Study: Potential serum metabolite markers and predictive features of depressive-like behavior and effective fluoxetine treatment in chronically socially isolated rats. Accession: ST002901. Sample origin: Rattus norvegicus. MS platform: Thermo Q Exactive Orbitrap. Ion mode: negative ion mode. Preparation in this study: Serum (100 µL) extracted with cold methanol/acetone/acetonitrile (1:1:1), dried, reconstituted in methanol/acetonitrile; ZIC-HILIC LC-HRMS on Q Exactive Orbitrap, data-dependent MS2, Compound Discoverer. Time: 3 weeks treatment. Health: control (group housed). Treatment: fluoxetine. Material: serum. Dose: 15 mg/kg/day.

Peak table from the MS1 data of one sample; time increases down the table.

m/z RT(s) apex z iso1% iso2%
121.006 627 1.8e4 - - -
126.032 627 1.6e4 - - -
566.347 627 1.1e4 - - -
115.922 631 4.7e5 - - -
144.925 631 4.6e5 - - -
132.068 631 4.0e5 - - -
99.927 631 2.9e5 - - -
86.000 631 2.6e5 - - -
116.073 631 2.0e5 1 6 -
278.124 631 1.3e5 1 14 -
157.013 631 8.7e4 - - -
66.010 631 8.6e4 - - -
117.930 631 7.6e4 - - -
188.950 631 6.8e4 - - -
93.010 631 3.8e4 - - -
150.999 631 3.1e4 - - -
172.959 631 1.9e4 - - -
148.992 631 1.8e4 - - -
138.032 634 3.1e4 - - -
111.021 634 2.6e4 - - -
94.005 634 2.0e4 - - -
102.021 634 1.4e4 - - -
81.046 637 1.0e5 - - -
125.037 637 8.2e4 - - -
89.037 637 3.5e4 - - -
196.948 640 7.7e4 - - -
245.114 640 7.6e4 - - -
616.754 640 7.4e4 - - -
309.023 640 5.1e4 - - -
89.035 640 3.2e4 - - -
386.914 640 2.4e4 - - -
392.984 640 2.4e4 - - -
77.015 640 2.1e4 - - -
552.762 644 5.1e5 - - -
118.932 644 5.0e5 - - -
759.669 644 4.8e5 1 43 -
636.725 644 4.8e5 1 11 15
468.801 644 4.1e5 - - -
384.839 644 3.5e5 - - -
720.686 644 3.3e5 - - -
